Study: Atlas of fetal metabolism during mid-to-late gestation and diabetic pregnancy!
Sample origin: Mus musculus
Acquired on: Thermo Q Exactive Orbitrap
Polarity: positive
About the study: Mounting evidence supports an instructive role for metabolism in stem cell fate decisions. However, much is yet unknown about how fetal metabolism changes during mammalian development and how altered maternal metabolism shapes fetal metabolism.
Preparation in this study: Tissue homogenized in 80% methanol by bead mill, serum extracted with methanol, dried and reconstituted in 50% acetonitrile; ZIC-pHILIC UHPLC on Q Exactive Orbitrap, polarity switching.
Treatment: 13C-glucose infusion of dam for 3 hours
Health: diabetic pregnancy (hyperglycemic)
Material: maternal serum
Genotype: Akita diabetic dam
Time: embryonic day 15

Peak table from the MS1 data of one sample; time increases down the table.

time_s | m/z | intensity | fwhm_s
1428 | 193.001 | 2.0e4 | 140
1428 | 872.767 | 1.3e4 | 111
1428 | 194.997 | 7.6e3 | 147
1428 | 213.195 | 4.4e3 | 25
1428 | 196.012 | 4.3e3 | 36
1428 | 848.767 | 3.7e3 | 29
1432 | 214.252 | 1.9e4 | 57
1432 | 180.981 | 5.1e3 | 118
1436 | 295.972 | 7.1e3 | 276
1436 | 690.615 | 4.1e3 | 29
1436 | 258.205 | 3.7e3 | 47
1436 | 124.039 | 3.4e3 | 22
1439 | 898.781 | 7.1e3 | 90
1443 | 900.797 | 9.2e3 | 101
1443 | 300.927 | 5.7e3 | 255
1443 | 200.967 | 5.3e3 | 87
1443 | 896.765 | 4.4e3 | 33
1443 | 196.117 | 3.9e3 | 51
1446 | 874.782 | 2.6e4 | 119
1446 | 902.813 | 7.4e3 | 125
1446 | 924.796 | 4.4e3 | 65
1450 | 876.797 | 1.9e4 | 122
1450 | 244.262 | 5.3e3 | 33
1450 | 230.117 | 3.7e3 | 79
1454 | 922.781 | 5.3e3 | 61
1454 | 495.932 | 4.2e3 | 72
1454 | 234.090 | 3.9e3 | 29
1457 | 212.117 | 8.8e3 | 32
1457 | 212.074 | 8.0e3 | 50
1457 | 346.008 | 5.5e3 | 79
1457 | 500.888 | 4.4e3 | 97
1461 | 405.220 | 4.1e3 | 90
1461 | 408.367 | 4.0e3 | 58
1461 | 285.179 | 3.7e3 | 58
1461 | 199.096 | 3.6e3 | 51
1464 | 257.221 | 4.0e3 | 36
1464 | 251.199 | 3.9e3 | 64
1468 | 518.898 | 4.3e3 | 32
1468 | 331.172 | 4.2e3 | 36
1468 | 513.943 | 4.0e3 | 25
